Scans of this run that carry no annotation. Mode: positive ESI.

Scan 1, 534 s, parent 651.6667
264.2680:24 265.2711:18 615.6262:11 633.6366:100

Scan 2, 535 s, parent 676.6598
264.2681:41 282.2751:8 640.6312:12 658.6534:100 659.4699:5 676.6622:40

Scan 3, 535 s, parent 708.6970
59.0624:8 89.0596:3 133.0855:8 177.1104:6 221.1392:4 233.1893:7 277.2144:16 321.2427:5 407.3159:3 409.3266:8 579.3348:7 603.5321:6 632.6295:3 691.4599:62 708.6954:100

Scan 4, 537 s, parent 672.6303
399.2301:2 672.6246:100

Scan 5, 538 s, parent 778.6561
193.0166:5 221.0506:17 386.2780:6 387.2885:25 392.2911:9 425.3201:5 461.2957:6 473.3309:25 637.5479:16 713.5824:7 725.6036:6 725.6252:7 743.6268:91 761.6375:13 778.6567:100

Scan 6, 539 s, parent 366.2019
88.1135:22 201.0457:15 279.0969:100 296.9152:18 331.9539:10 366.1974:11

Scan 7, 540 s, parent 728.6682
83.0863:3 100.1099:7 100.1168:1 337.2754:7 455.3733:7 483.3662:5 565.5295:3 630.4846:4 630.5483:8 663.4042:16 663.4327:6 677.4240:8 683.4933:2 693.4628:6 711.6027:6 711.6185:2 726.3889:6 728.6650:100

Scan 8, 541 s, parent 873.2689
59.0630:8 184.0732:37 651.5279:10 873.2586:100

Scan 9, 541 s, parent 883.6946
95.0829:1 184.0721:8 197.0783:7 235.0936:12 237.1091:6 321.1793:3 353.2243:2 419.3578:2 729.5445:18 782.5407:3 782.5657:14 784.5864:4 793.5863:2 793.6165:33 796.5582:1 851.6447:3 851.6755:1 865.4596:1 883.6874:100

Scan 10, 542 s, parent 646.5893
137.1307:5 149.1340:4 191.1778:8 252.2661:8 264.2687:100 278.2899:11 282.2809:25 441.2801:7 460.2680:7 628.6287:41 628.6555:11 629.5848:13 646.5899:14

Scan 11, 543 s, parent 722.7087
59.0615:7 100.1153:2 233.1812:3 277.2212:4 280.2646:2 338.2798:3 407.2682:2 423.3466:5 580.5450:3 581.5236:2 581.5466:7 603.5367:3 607.5643:48 646.6570:3 687.6117:3 704.6907:13 705.4417:9 705.4877:5 705.5101:3 722.7138:100

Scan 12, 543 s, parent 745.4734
184.0694:2 272.9202:16 455.1754:7 553.1863:2 591.1935:2 599.5043:45 601.4978:14 601.5277:35 603.5432:4 604.5394:21 609.1596:2 609.1909:2 646.5892:3 745.4729:100

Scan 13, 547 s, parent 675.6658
360.3524:22 640.6288:100 675.6667:13

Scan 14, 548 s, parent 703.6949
88.1139:1 184.0738:7 392.2924:2 453.3754:3 703.6978:100

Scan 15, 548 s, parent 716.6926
59.0627:15 313.2733:1 356.9731:1 446.2138:2 511.4114:1 575.5013:4 601.5114:1 609.2597:3 699.5284:1 699.5546:1 714.1629:1 716.6937:100

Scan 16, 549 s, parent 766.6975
100.1107:7 184.0722:17 311.2353:5 341.3073:14 579.5251:5 580.5439:9 581.5345:19 625.5182:44 651.5321:100 681.6230:80 707.5104:4 749.4516:7 749.5147:30 766.7043:40

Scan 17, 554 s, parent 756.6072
100.1114:2 184.0737:1 337.2405:23 397.2921:2 416.3114:1 696.5829:30 756.6048:100

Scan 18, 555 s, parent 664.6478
89.0606:4 121.0637:5 133.0867:8 177.1101:8 191.0958:3 221.1389:3 233.1917:11 259.2068:5 277.2151:22 303.2272:3 535.3124:12 608.3889:6 629.5336:8 647.4338:68 662.3416:4 664.6465:100

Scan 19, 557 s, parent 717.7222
59.0629:52 60.0657:5 60.0831:5 88.1047:9 184.0742:100 259.2032:15 347.1747:5 459.2995:28 640.6346:6 699.5888:11

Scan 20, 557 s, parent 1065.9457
149.0219:18 261.1441:9 360.3497:14 391.2853:100 640.6251:97 675.6730:44 1065.9348:57

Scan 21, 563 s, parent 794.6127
132.1391:2 184.0717:2 197.0754:3 235.0973:12 652.5247:2 653.5438:19 699.2627:9 699.2889:3 759.3532:3 777.4441:1 779.6199:2 792.0098:6 794.6075:100

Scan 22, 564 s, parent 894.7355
83.0859:1 100.1123:13 807.5767:1 834.5721:1 894.7349:100

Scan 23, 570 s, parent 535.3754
197.0725:7 197.0865:11 223.0984:2 355.2213:3 475.3019:11 535.3774:100

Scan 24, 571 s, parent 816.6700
184.0733:20 197.0765:6 198.0846:10 199.0848:6 758.5619:12 758.5906:10 773.4616:2 798.5663:5 799.5258:2 816.6674:100

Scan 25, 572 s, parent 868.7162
74.0999:30 184.0735:14 208.0025:55 465.3737:22 538.2431:12 628.5432:13 683.5995:66 724.4892:41 783.5835:52 783.6191:23 810.5897:100

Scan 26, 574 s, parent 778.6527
221.0471:20 387.2870:13 392.2928:7 461.2951:10 473.3298:30 637.5195:8 637.5464:6 725.6118:5 743.6204:100 761.6382:13 778.6564:100

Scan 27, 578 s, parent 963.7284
291.2317:11 347.2582:3 655.4958:12 945.7214:3 960.6478:1 963.7307:100

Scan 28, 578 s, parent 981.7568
291.2289:6 655.4966:5 656.4973:9 964.7318:100 981.7601:35

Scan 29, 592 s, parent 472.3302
88.1119:11 102.1259:6 315.1765:100 315.1922:50

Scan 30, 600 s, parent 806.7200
184.0722:100 509.4543:17 533.4509:12 535.4797:14 547.4724:13 549.4870:8 561.4840:11 575.4973:8 589.5359:6 623.4937:11 806.7209:58

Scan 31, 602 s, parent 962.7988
59.0626:3 651.5412:2 877.7170:19 877.7464:6 902.6293:3 902.6760:3 902.7030:7 902.7487:13 904.7402:4 927.7961:5 945.7498:6 945.7758:4 962.8017:100

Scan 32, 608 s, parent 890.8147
59.0642:1 88.0784:1 88.1131:11 577.5298:1 610.4551:1 617.4926:1 789.6251:3 830.4858:1 873.7369:3 890.8093:100

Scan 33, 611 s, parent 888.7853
59.0632:2 184.0761:1 265.2556:1 581.8037:1 581.8427:8 582.7846:1 582.8358:17 583.8333:18 589.5095:1 613.9112:2 614.8903:5 615.8999:12 787.5924:2 830.5536:5 871.7028:8 888.7845:100

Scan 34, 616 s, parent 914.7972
609.8613:32 610.8686:51 611.8732:15 612.8770:12 613.8917:19 614.8845:3 903.7281:3 903.7601:5 914.8034:100

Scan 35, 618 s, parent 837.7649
59.0611:2 88.1192:2 184.0739:15 577.5206:1 651.5334:3 652.5308:26 652.5523:12 654.6065:3 716.4548:2 778.5935:2 820.5758:3 837.7605:100

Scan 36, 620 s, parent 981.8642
88.1135:1 100.1125:7 101.1149:1 291.2274:2 651.5064:1 656.4983:3 854.7078:1 880.7422:1 921.6613:3 921.7385:1 946.8051:1 964.7217:11 964.7552:1 981.8644:100

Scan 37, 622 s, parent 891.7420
59.0597:1 891.7381:100

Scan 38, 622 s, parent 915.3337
609.8655:4 610.8720:47 611.8788:50 612.8845:35 613.8910:12 614.8995:2 915.3337:100

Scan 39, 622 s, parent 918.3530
612.8855:12 613.8906:100 614.8960:11 918.3511:77

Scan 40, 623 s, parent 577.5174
57.0710:1 89.0621:3 93.0729:1 133.0879:5 134.0870:3 147.0820:2 175.0973:2 177.1079:1 178.1143:1 221.1430:3 234.1975:1 265.2501:2 277.2181:6 278.2232:7 321.2491:3 447.2458:3 448.2677:5 559.3829:2 560.3863:29 577.5201:100

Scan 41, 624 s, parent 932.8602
60.0875:1 101.1182:1 102.1277:7 932.8557:100

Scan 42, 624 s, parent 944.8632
88.1130:14 941.8458:1 944.8635:100

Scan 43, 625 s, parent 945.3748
88.1130:13 89.1150:1 945.3801:100

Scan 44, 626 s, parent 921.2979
613.8876:4 614.8938:13 615.8969:18 616.9004:13 632.8516:1 633.8651:1 921.2966:100

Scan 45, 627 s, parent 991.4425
88.1129:11 89.1156:3 100.1110:4 906.7377:4 906.7664:7 906.8043:3 918.2734:5 922.2785:3 922.3092:4 923.3071:15 991.4379:100

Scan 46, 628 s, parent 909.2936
579.5280:16 579.5490:2 604.8386:29 605.8180:15 605.8504:13 606.8462:16 606.8726:5 607.8488:12 607.8765:5 608.8618:15 609.8826:12 610.8459:5 610.8879:17 621.5449:5 625.4992:10 649.5569:2 650.5303:3 909.2966:100

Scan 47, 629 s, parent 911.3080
606.8467:20 607.8206:2 607.8477:18 607.8769:7 608.8622:14 608.9017:1 609.8764:15 610.8733:14 611.8497:1 611.8809:12 612.8870:8 911.3065:100

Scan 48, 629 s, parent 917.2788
611.8796:9 612.8859:100 613.8924:63 614.8951:6 917.2681:5

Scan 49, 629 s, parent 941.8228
59.0640:7 613.8994:5 856.7385:13 856.7656:4 941.8365:100

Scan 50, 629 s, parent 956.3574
59.0647:3 627.5376:8 645.4769:3 673.5098:23 699.5735:6 939.7540:25 956.3549:100

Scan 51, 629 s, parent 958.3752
59.0624:5 100.1181:1 700.5444:2 958.3741:100

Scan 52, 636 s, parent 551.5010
491.2481:6 551.5081:100

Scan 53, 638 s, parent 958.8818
100.1120:6 578.5126:1 674.5167:1 701.5447:2 955.7933:1 958.8741:100

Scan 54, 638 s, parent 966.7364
881.7496:88 881.8212:5 908.7412:5 908.7764:21 966.7299:100

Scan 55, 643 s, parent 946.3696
641.9103:9 642.9130:100 643.9216:9 644.9272:59 946.3573:39

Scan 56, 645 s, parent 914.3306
608.8709:4 609.8682:22 610.8777:30 611.8795:21 612.8851:15 612.9163:1 613.8798:3 914.3307:100

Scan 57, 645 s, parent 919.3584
613.8928:30 614.8936:55 919.3566:100

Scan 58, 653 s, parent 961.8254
872.7646:3 926.7941:14 944.8068:7 961.8192:100

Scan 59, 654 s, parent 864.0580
563.5427:33 564.5424:56 566.5644:5 576.5021:6 577.5149:15 578.5209:26 579.5249:6 580.5365:5 589.5538:43 590.5600:100 846.7752:8 846.8105:20

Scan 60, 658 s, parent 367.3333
88.1132:13 89.1147:5 137.1285:2 161.1345:2 201.0482:6 203.0514:2 263.0211:13 279.0916:10 280.0972:34 280.1682:3 307.0559:4 367.3366:100

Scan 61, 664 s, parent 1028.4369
634.9342:49 635.9398:80 636.9514:7 761.0247:12 1028.4341:100

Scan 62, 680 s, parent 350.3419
88.1126:6 98.9836:5 102.1285:2 112.0817:4 176.9876:3 178.9911:1 196.1460:1 196.1688:2 267.1473:2 296.9053:1 297.9108:8 315.9294:2 332.9833:4 332.9947:8 333.0135:1 350.3429:100

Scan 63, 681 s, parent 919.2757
613.8910:69 614.8970:100 919.2847:35

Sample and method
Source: Rattus norvegicus
Study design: Rats selectively bred for low (LCR) or high (HCR) running capacity were sampled at rest or after 10 minutes of exercise. Mitochondria isolated from gastrocnemius muscle were profiled by lipidomics-style LC-MS. The design compares exercise versus rest and the two lines.
Treatment: 10 minutes exercise
Material: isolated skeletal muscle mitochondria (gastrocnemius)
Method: positive mode
Strain: high capacity runner (HCR)
Data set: Metabolomics Workbench ST000671 - GNPS - LCR/HCR rat mitochondrial study
